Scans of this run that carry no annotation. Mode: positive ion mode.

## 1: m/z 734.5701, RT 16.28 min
183.9676, 100 | 549.5453, 18 | 716.5062, 11 | 671.5026, 9 | 717.4467, 8 | 184.8666, 4 | 702.5350, 4 | 690.5583, 3 | 684.4891, 3 | 688.6376, 2

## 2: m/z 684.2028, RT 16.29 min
359.0287, 100 | 341.0179, 72 | 184.0733, 68 | 149.0449, 54 | 285.0096, 48 | 225.0427, 42 | 221.0843, 41 | 355.0697, 32 | 239.0949, 23 | 299.0622, 21

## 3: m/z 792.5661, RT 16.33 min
607.6058, 100 | 606.5791, 15 | 605.5924, 11 | 774.5448, 8 | 651.6417, 6 | 760.5795, 3 | 775.5625, 3 | 608.5125, 2

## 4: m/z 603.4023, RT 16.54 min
545.3811, 100 | 518.3630, 27 | 462.3912, 5 | 585.4386, 5 | 594.6905, 4 | 558.5366, 4 | 263.2802, 3 | 586.4380, 2 | 319.3519, 2 | 543.5017, 2

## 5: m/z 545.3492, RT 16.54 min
184.0732, 100 | 104.1071, 38 | 185.0774, 21 | 527.3302, 9 | 105.1098, 6 | 251.7570, 6 | 270.8485, 5 | 94.1046, 5 | 459.8916, 4 | 304.2654, 4

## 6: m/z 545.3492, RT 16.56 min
527.3565, 100 | 500.3416, 35 | 183.9528, 33 | 528.3036, 19 | 485.1439, 15 | 482.3028, 15 | 184.9907, 10 | 499.4354, 9 | 486.2276, 8 | 501.3424, 8

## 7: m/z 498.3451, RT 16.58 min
480.3626, 100 | 184.0142, 77 | 185.0161, 33 | 186.0103, 27 | 453.2822, 10 | 435.4019, 7 | 481.4909, 7 | 478.4572, 2 | 417.3591, 2

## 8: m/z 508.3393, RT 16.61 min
490.3358, 100 | 183.9720, 25 | 463.2202, 13 | 445.2927, 10 | 421.2700, 8 | 307.2035, 4 | 491.4287, 4 | 448.2501, 4 | 447.2553, 4 | 427.2632, 3

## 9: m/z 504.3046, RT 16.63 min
363.3087, 100 | 487.2990, 17 | 486.3413, 12 | 441.3012, 2 | 459.3539, 2 | 364.3297, 2

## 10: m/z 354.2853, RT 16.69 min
103.0390, 100 | 175.0726, 66 | 337.2187, 34 | 336.3358, 10 | 309.2481, 7 | 308.3725, 5 | 266.9665, 3

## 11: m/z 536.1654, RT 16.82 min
299.0619, 100 | 281.0512, 85 | 149.0449, 63 | 415.0367, 42 | 344.9763, 25 | 359.0284, 16 | 221.0842, 14 | 341.0179, 13 | 167.0555, 10 | 223.0636, 10

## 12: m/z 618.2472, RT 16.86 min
305.9807, 100 | 184.0731, 11 | 104.1071, 10 | 618.2471, 5 | 206.0552, 4 | 146.9818, 3 | 313.2729, 3

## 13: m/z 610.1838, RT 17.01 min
355.0699, 100 | 184.0733, 53 | 285.0098, 36 | 221.0842, 32 | 149.0449, 20 | 281.0513, 20 | 299.0620, 19 | 400.9850, 14 | 239.0947, 14 | 415.0357, 9

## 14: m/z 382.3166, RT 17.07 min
103.0369, 100 | 175.0991, 63 | 337.1950, 35 | 364.3175, 33 | 365.3150, 12 | 319.2996, 11 | 346.2050, 5 | 340.3434, 4 | 327.1710, 4 | 175.8260, 3

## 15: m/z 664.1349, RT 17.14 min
621.4857, 100 | 608.5322, 58 | 646.5623, 53 | 647.4726, 49 | 183.9923, 33 | 645.5420, 27 | 607.5553, 21 | 620.4786, 20 | 523.5537, 14 | 479.4128, 14

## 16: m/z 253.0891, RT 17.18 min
235.1351, 100 | 210.9428, 98 | 195.0650, 64 | 217.1499, 25 | 193.1046, 18 | 207.0880, 13 | 168.9762, 9 | 123.1657, 7 | 235.9888, 6 | 171.0584, 6

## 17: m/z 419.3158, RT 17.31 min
275.0013, 100 | 127.0413, 82 | 293.1908, 48 | 401.2879, 40 | 374.2369, 21 | 356.2247, 19 | 149.0479, 11 | 363.2776, 10 | 265.2364, 10 | 359.3071, 9

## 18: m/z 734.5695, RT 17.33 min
183.9657, 100 | 716.3939, 23 | 549.4714, 18 | 702.3131, 4 | 717.4336, 4 | 699.5121, 3 | 496.3667, 3 | 689.5793, 3 | 593.4943, 3 | 184.9873, 2

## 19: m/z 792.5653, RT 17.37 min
607.5967, 100 | 606.6309, 17 | 605.5356, 15 | 774.3923, 7 | 651.5614, 5 | 775.5081, 4 | 760.5767, 3 | 608.4443, 2

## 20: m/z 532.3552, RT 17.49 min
375.1723, 100 | 431.2349, 78 | 487.2974, 24 | 391.2840, 13 | 319.1106, 5 | 532.3510, 5 | 100.1124, 3

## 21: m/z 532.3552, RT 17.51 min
487.3088, 100 | 431.1980, 24 | 391.2856, 12 | 515.4523, 4 | 514.3510, 4 | 488.2986, 3 | 469.2961, 2

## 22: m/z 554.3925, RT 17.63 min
496.3428, 100 | 413.2894, 16 | 509.3645, 12 | 536.3641, 7 | 491.3625, 5 | 554.3876, 4 | 498.2209, 3 | 327.2156, 2 | 497.3985, 2

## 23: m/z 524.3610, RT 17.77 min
184.0220, 100 | 506.3742, 72 | 185.0266, 25 | 186.0366, 16 | 505.3793, 16 | 339.2419, 8 | 478.4072, 5 | 507.1342, 5 | 496.4172, 4 | 479.4085, 4

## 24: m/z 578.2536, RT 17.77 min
322.0144, 100 | 104.1071, 75 | 268.0038, 40 | 262.9407, 21 | 283.9985, 16 | 518.3198, 11 | 507.2412, 11 | 184.0732, 10 | 489.2288, 10 | 459.2469, 9

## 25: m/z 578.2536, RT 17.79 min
560.2548, 100 | 321.9633, 48 | 518.3365, 17 | 488.2022, 12 | 520.3848, 5 | 437.3344, 5 | 561.3280, 4 | 569.9461, 4 | 267.9239, 3 | 532.4102, 3

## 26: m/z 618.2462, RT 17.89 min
184.0732, 100 | 104.1071, 89 | 305.9806, 58 | 185.0980, 50 | 288.9777, 39 | 226.0140, 39 | 478.3286, 37 | 457.2324, 36 | 146.9818, 20 | 102.0914, 12

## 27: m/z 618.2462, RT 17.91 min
574.4128, 100 | 225.9666, 70 | 478.3450, 68 | 600.3234, 59 | 183.9728, 42 | 305.9713, 23 | 601.4070, 17 | 573.3867, 16 | 516.4241, 9 | 555.2847, 8

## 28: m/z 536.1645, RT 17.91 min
299.0618, 100 | 281.0511, 88 | 149.0448, 57 | 415.0366, 49 | 344.9761, 23 | 359.0283, 15 | 167.0555, 13 | 221.0843, 11 | 341.0176, 11 | 223.0633, 10

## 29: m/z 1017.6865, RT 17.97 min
184.0732, 100 | 496.3390, 20 | 104.1070, 19 | 522.3539, 5 | 478.3289, 4 | 124.9997, 2

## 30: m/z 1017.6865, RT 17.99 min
522.3516, 100 | 496.3352, 88 | 625.4944, 36 | 478.3964, 12 | 504.4772, 8 | 510.4613, 7 | 999.5751, 5 | 536.4993, 5 | 958.6926, 4 | 518.3604, 3

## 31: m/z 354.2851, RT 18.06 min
103.0576, 100 | 175.0086, 65 | 337.1785, 42 | 336.1826, 12 | 309.2310, 7 | 267.0049, 4

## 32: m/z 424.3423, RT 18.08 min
365.3022, 100 | 407.3299, 27 | 406.3052, 25 | 379.3349, 19 | 263.3026, 12 | 366.2817, 10 | 245.2487, 8 | 361.3385, 4 | 364.3346, 3

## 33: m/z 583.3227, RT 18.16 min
565.3639, 100 | 341.2766, 25 | 538.4141, 15 | 498.3973, 14 | 442.4205, 5 | 525.4138, 4 | 520.4835, 4 | 482.1643, 4 | 522.4592, 4 | 465.3788, 4

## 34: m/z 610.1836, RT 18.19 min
285.0099, 100 | 184.0734, 83 | 355.0701, 75 | 221.0844, 53 | 149.0450, 47 | 299.0619, 39 | 281.0512, 32 | 400.9850, 28 | 239.0948, 25 | 266.9992, 20

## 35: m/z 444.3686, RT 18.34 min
399.2076, 100 | 385.3260, 81 | 381.2875, 81 | 367.2559, 46 | 145.0446, 37 | 265.1557, 24 | 426.2578, 23 | 373.2083, 19 | 427.2697, 19 | 386.3507, 17

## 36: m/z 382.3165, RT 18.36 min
103.0228, 100 | 175.0276, 82 | 364.2501, 55 | 337.2252, 54 | 365.2724, 12 | 322.0360, 9 | 171.1422, 9 | 341.1440, 8 | 346.2135, 6 | 347.3294, 5

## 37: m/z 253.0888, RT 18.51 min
235.1724, 100 | 210.9843, 69 | 217.2466, 21 | 195.0587, 20 | 225.2094, 11 | 197.1884, 10 | 111.1164, 9 | 207.2260, 9 | 121.1375, 8 | 236.0394, 7

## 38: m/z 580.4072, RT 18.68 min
184.0126, 100 | 535.3813, 28 | 562.4439, 19 | 439.3645, 19 | 522.3525, 17 | 364.2894, 7 | 517.5116, 6 | 563.4863, 4 | 521.3513, 3 | 411.3747, 3

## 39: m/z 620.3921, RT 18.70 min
184.0211, 100 | 602.3681, 15 | 603.4365, 11 | 560.3850, 8 | 479.4006, 8 | 575.3547, 7 | 576.5120, 5 | 390.2878, 3 | 557.3840, 3 | 509.2653, 3

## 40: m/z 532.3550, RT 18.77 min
487.3463, 100 | 391.3065, 31 | 431.2767, 23 | 514.3727, 9 | 486.7055, 6 | 390.3585, 5 | 515.4160, 5 | 469.3610, 5 | 389.3699, 4 | 488.1423, 3

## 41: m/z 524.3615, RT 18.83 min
506.3912, 100 | 505.3997, 87 | 184.0470, 34 | 185.0283, 12 | 186.0203, 5 | 504.3871, 4 | 479.1921, 4 | 463.2241, 3

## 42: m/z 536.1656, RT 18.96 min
299.0620, 100 | 281.0513, 83 | 149.0449, 60 | 415.0367, 40 | 344.9765, 29 | 359.0286, 15 | 221.0841, 12 | 223.0634, 12 | 167.0554, 12 | 341.0179, 11

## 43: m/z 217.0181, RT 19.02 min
157.0311, 100 | 173.1158, 73 | 199.1284, 66 | 176.0307, 62 | 155.1250, 56 | 158.0267, 12 | 114.1300, 10 | 185.1167, 10 | 147.0573, 8 | 199.9069, 6

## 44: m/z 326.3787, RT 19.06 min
250.9742, 100 | 285.0919, 94 | 267.1407, 53 | 308.2037, 28 | 309.1618, 18 | 281.1818, 18 | 284.2131, 16 | 175.0027, 11 | 290.1578, 6 | 266.1890, 5

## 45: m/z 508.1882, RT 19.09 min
367.2844, 100 | 223.0634, 24 | 299.0622, 15 | 355.0703, 14 | 281.0517, 13 | 184.0732, 4 | 155.0106, 4 | 104.1067, 4 | 297.0833, 4 | 149.0449, 3

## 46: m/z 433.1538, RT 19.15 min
377.0659, 100 | 335.1941, 100 | 320.9774, 38 | 279.1008, 29 | 271.1972, 12 | 322.8865, 12 | 215.1443, 11 | 244.9691, 8 | 223.0569, 7 | 415.2778, 4

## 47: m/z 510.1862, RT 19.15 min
184.0732, 100 | 104.1070, 18 | 223.0632, 6 | 255.2313, 5 | 301.0587, 4 | 116.9679, 4 | 283.0477, 4 | 299.0620, 3 | 357.0678, 3 | 225.0575, 3

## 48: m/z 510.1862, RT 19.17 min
464.9747, 100 | 447.1056, 57 | 373.0724, 26 | 299.0164, 9 | 492.3125, 8 | 222.9818, 6 | 372.1459, 6 | 224.9707, 6 | 148.9731, 5 | 297.0497, 5

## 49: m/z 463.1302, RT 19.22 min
446.1152, 100 | 445.3816, 50 | 420.2500, 29 | 444.3758, 27 | 419.3144, 8 | 333.2131, 7 | 305.1456, 7 | 297.2356, 6 | 192.9907, 6 | 405.2628, 6

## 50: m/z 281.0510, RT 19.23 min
263.1815, 100 | 264.2696, 50 | 245.1712, 28 | 246.1755, 15 | 221.2123, 11 | 235.2051, 11 | 207.1570, 10 | 179.1338, 8 | 151.0775, 7 | 164.9892, 7

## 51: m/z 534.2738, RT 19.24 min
433.1538, 100 | 377.0912, 31 | 335.1769, 20 | 279.1141, 14 | 321.0289, 10 | 271.2065, 7 | 454.3477, 4 | 104.1068, 3 | 100.1118, 3 | 223.0528, 3

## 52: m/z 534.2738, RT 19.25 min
433.1438, 100 | 478.1738, 46 | 489.2325, 17 | 488.5589, 4

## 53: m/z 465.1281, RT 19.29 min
213.0521, 100 | 259.0133, 91 | 195.0409, 13 | 171.1374, 7 | 113.0971, 6 | 255.1696, 6 | 147.0221, 6 | 172.1417, 6 | 447.1696, 5 | 117.0106, 5

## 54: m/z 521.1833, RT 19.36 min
503.4109, 100 | 502.3724, 57 | 505.0350, 30 | 504.2869, 28 | 476.3192, 23 | 184.0337, 19 | 461.3325, 18 | 488.3157, 17 | 457.0719, 16 | 463.3625, 16

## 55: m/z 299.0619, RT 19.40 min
283.0022, 100 | 281.1312, 38 | 256.2551, 18 | 267.2155, 13 | 253.1494, 10 | 239.1653, 9 | 198.9850, 8 | 282.1901, 7 | 254.1580, 4 | 263.2200, 4

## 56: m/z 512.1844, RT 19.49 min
467.1034, 100 | 449.1494, 80 | 466.4034, 34 | 375.1100, 27 | 494.3768, 14 | 456.1107, 12 | 495.4561, 10 | 373.1366, 10 | 493.3935, 10 | 299.0534, 9

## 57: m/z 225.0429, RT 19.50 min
207.1012, 100 | 209.0167, 92 | 182.9668, 31 | 189.2234, 24 | 179.1577, 19 | 165.0736, 13 | 137.1368, 6 | 197.1630, 6 | 207.9376, 5 | 127.1618, 5

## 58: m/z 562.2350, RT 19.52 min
544.3281, 100 | 504.3155, 40 | 390.2271, 35 | 502.2918, 26 | 517.2796, 23 | 421.3098, 22 | 499.2982, 22 | 481.5051, 21 | 553.8821, 21 | 503.3922, 21

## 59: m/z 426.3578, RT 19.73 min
367.2943, 100 | 381.2900, 62 | 265.2302, 25 | 283.2740, 25 | 297.2106, 21 | 269.1956, 20 | 311.2223, 17 | 255.1440, 13 | 408.3330, 12 | 409.3534, 9

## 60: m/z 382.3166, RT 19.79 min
103.0777, 100 | 175.0654, 48 | 337.2582, 24 | 364.2743, 23 | 365.2110, 14 | 121.1543, 3 | 324.2869, 3 | 309.3303, 2 | 222.1997, 2 | 300.2600, 2

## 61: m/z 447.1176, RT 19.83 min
361.0264, 100 | 343.0162, 72 | 149.0449, 44 | 359.0287, 15 | 360.0281, 15 | 326.9831, 15 | 151.0417, 13 | 341.0197, 12 | 342.0167, 10 | 225.0420, 5

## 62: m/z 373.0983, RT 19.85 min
283.2635, 100 | 287.0071, 92 | 357.0679, 70 | 284.2668, 26 | 285.0099, 24 | 268.9963, 19 | 286.0106, 14 | 301.0602, 5 | 283.0487, 5 | 341.0381, 4

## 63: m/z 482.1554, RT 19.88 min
465.3976, 100 | 464.3159, 86 | 104.0477, 78 | 437.3501, 32 | 240.0565, 23 | 180.9883, 21 | 419.3709, 20 | 341.3659, 16 | 422.3889, 12 | 105.0203, 12

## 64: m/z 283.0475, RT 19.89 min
265.2339, 100 | 247.2722, 26 | 267.0785, 14 | 266.1619, 10 | 223.2629, 10 | 264.2244, 9 | 251.2437, 8 | 227.2115, 7 | 242.0045, 6 | 95.1315, 5

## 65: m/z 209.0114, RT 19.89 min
191.1791, 100 | 149.0970, 94 | 135.1170, 88 | 121.1013, 80 | 192.9796, 71 | 191.1084, 67 | 149.1323, 61 | 163.1129, 60 | 107.0855, 59 | 113.0597, 55

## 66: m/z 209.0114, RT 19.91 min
191.1017, 100 | 192.9517, 64 | 163.0157, 20 | 149.1338, 20 | 153.1058, 19 | 167.1309, 15 | 181.1063, 14 | 164.1755, 7 | 125.1257, 7 | 123.0102, 7

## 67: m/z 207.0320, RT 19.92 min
125.0712, 100 | 207.0323, 92 | 164.9300, 9 | 163.0533, 4 | 165.9989, 4 | 189.1648, 3 | 147.1168, 3 | 148.0302, 2 | 192.9792, 2 | 189.1272, 2

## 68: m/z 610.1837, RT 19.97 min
355.0701, 100 | 285.0101, 31 | 221.0844, 28 | 299.0621, 18 | 149.0450, 17 | 281.0515, 15 | 239.0951, 13 | 400.9850, 13 | 184.0733, 10 | 415.0376, 10

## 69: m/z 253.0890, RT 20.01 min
235.1457, 100 | 210.9988, 55 | 195.0612, 35 | 207.1774, 18 | 193.0149, 18 | 217.1983, 17 | 169.0583, 10 | 165.1019, 6 | 235.9958, 5 | 137.1379, 3

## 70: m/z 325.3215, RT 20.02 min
325.3243, 100 | 309.9629, 27 | 95.0854, 27 | 109.1016, 27

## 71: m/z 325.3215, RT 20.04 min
307.1639, 100 | 280.2834, 27 | 308.0980, 26 | 265.2822, 21 | 279.2699, 18 | 289.2602, 12 | 193.2038, 10 | 284.2860, 9 | 123.0429, 8 | 293.1894, 8

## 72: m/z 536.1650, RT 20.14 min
299.0621, 100 | 281.0515, 85 | 149.0450, 63 | 415.0370, 43 | 173.0809, 41 | 184.0734, 30 | 344.9767, 29 | 359.0290, 15 | 221.0842, 14 | 341.0182, 12

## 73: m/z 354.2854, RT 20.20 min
103.0599, 100 | 175.0639, 72 | 337.2204, 31 | 336.2863, 14 | 266.9435, 8 | 313.1776, 5 | 309.2118, 5 | 294.2301, 2

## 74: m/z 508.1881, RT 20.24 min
462.9723, 100 | 445.1272, 58 | 371.0948, 30 | 297.1397, 13 | 223.0331, 12 | 148.9865, 8 | 166.9815, 7 | 367.3500, 5 | 490.4841, 5 | 421.3197, 4

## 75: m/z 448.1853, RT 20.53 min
372.0959, 100 | 404.1164, 27 | 371.2437, 13 | 403.2863, 9 | 431.2815, 7 | 361.2914, 2 | 433.1933, 2

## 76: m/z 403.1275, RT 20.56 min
283.2632, 100 | 284.2657, 24 | 297.1855, 11 | 343.1953, 10 | 367.2646, 7 | 255.1202, 5 | 333.1604, 5 | 202.2147, 4 | 384.3330, 3 | 167.0061, 3

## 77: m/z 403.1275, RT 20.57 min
283.2302, 100 | 385.2496, 38 | 343.1954, 24 | 284.1925, 22 | 340.1731, 15 | 329.1938, 15 | 358.2746, 14 | 367.3615, 11 | 386.3140, 8 | 297.2868, 8

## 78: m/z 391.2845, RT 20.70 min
279.1200, 100 | 148.9540, 81 | 113.0881, 32 | 261.1422, 22 | 166.9720, 20 | 71.1002, 15 | 373.3689, 10 | 279.8306, 3 | 374.3579, 3 | 278.1467, 2

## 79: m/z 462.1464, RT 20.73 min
419.2521, 100 | 418.2403, 38 | 100.1124, 21 | 176.9922, 16 | 359.0298, 8 | 341.0201, 7 | 99.0437, 6 | 401.2414, 6 | 339.2845, 6 | 342.3094, 6

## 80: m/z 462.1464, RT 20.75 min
445.1764, 100 | 444.5276, 21 | 418.3195, 19 | 419.3724, 17 | 417.3596, 11 | 401.2657, 10 | 399.2546, 8 | 443.4303, 5 | 402.1513, 3 | 332.3369, 2

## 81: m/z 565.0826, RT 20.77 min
371.0605, 100 | 547.2327, 63 | 365.1933, 43 | 184.0470, 31 | 364.2089, 24 | 505.2794, 18 | 341.3754, 17 | 548.2939, 14 | 507.3021, 12 | 424.3211, 10

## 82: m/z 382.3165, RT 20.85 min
103.0509, 100 | 175.0866, 59 | 364.3601, 35 | 337.2837, 29 | 365.3649, 15 | 336.4171, 9 | 346.3392, 5 | 347.2392, 4 | 179.1295, 2 | 319.2596, 2

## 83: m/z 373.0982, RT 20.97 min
283.2635, 100 | 287.0069, 48 | 357.0683, 36 | 284.2669, 27 | 285.0099, 11 | 268.9951, 9 | 286.0100, 8 | 283.0468, 3 | 266.9980, 3 | 301.0605, 3

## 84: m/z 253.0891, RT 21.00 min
235.1399, 100 | 210.9507, 56 | 195.0505, 42 | 217.1534, 23 | 193.0910, 14 | 207.2561, 12 | 169.1185, 10 | 151.1822, 9 | 177.1485, 8 | 236.2427, 7

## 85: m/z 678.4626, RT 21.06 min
184.0732, 100 | 467.1599, 4 | 100.1120, 4 | 133.0866, 4 | 185.0797, 3 | 173.8915, 3 | 216.7459, 2 | 642.4106, 2 | 112.1514, 2

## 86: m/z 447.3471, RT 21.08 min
293.3034, 100 | 149.0233, 22 | 292.2999, 15 | 361.0335, 5 | 349.2098, 5 | 429.1085, 4 | 437.2644, 4 | 159.1448, 4 | 122.8722, 4 | 237.0758, 4

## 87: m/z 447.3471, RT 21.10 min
431.0715, 100 | 289.0869, 90 | 141.0466, 66 | 293.2111, 28 | 307.1093, 27 | 429.3005, 26 | 85.0513, 17 | 99.1043, 13 | 430.3452, 11 | 343.0191, 7

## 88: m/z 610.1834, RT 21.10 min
355.0700, 100 | 285.0098, 32 | 221.0843, 29 | 299.0619, 21 | 149.0450, 19 | 281.0514, 16 | 239.0948, 14 | 400.9843, 12 | 184.0733, 10 | 415.0371, 9

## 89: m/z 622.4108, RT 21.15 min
185.0982, 100 | 187.0939, 82 | 186.1020, 44 | 184.0734, 20 | 578.4216, 6 | 126.0249, 5 | 135.0806, 4 | 128.0205, 3

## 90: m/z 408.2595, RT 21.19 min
363.2597, 100 | 390.3000, 53 | 345.1443, 37 | 326.2614, 16 | 391.2029, 13 | 278.2583, 12 | 350.3055, 11 | 348.2687, 10 | 97.1339, 9 | 157.0357, 9

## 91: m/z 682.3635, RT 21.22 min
581.2430, 100 | 637.3055, 46 | 525.1801, 19 | 582.2470, 8 | 638.3091, 5 | 393.0867, 4

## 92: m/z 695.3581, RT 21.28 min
677.3664, 100 | 597.5717, 30 | 184.0256, 30 | 678.3708, 30 | 510.4858, 29 | 686.3572, 25 | 571.3623, 20 | 676.5469, 20 | 635.3987, 20 | 660.4214, 19

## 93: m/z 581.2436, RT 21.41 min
525.1817, 100 | 581.2444, 87 | 393.0880, 70 | 337.0252, 57 | 469.1191, 34 | 526.1856, 24 | 147.1174, 12 | 239.0477, 12 | 394.0913, 9 | 470.1226, 6

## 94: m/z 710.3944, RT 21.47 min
637.3683, 100 | 692.4825, 40 | 651.3782, 30 | 638.3221, 19 | 184.0757, 16 | 660.4595, 14 | 524.4178, 14 | 525.4094, 13 | 654.3927, 10 | 623.1220, 10

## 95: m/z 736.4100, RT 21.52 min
719.1000, 100 | 184.0185, 61 | 718.4062, 42 | 637.3285, 30 | 551.5909, 26 | 595.4776, 15 | 185.0152, 13 | 638.3525, 13 | 695.2638, 7 | 186.1243, 7

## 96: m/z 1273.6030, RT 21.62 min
637.2839, 100 | 581.2483, 39 | 525.1492, 14 | 637.9083, 5 | 469.0985, 3

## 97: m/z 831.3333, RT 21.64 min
184.0732, 100 | 195.0360, 83 | 116.9681, 60 | 526.1674, 8 | 185.0767, 6 | 525.1635, 6 | 631.3266, 4 | 364.8283, 4 | 340.0513, 4 | 183.9190, 4

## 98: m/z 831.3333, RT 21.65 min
194.9115, 100 | 812.5022, 32 | 813.5295, 27 | 645.5492, 7 | 794.5863, 6 | 646.5139, 6 | 184.0697, 5 | 659.2687, 4 | 690.6229, 4 | 795.6075, 3

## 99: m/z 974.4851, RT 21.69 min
957.6869, 100 | 337.4181, 63 | 956.6746, 61 | 866.6498, 51 | 692.4489, 47 | 631.4663, 41 | 751.3811, 39 | 741.1375, 37 | 826.4651, 36 | 656.8898, 35

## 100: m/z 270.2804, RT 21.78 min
158.1558, 100 | 252.2083, 26 | 253.2557, 17 | 210.2531, 2

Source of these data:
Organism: Mus musculus
Mass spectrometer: LTQ Orbitrap Velos Pro
This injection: material: lung; method: lipidomics LC-MS/MS positive mode, LTQ Orbitrap Velos Pro; time: 1 days
Data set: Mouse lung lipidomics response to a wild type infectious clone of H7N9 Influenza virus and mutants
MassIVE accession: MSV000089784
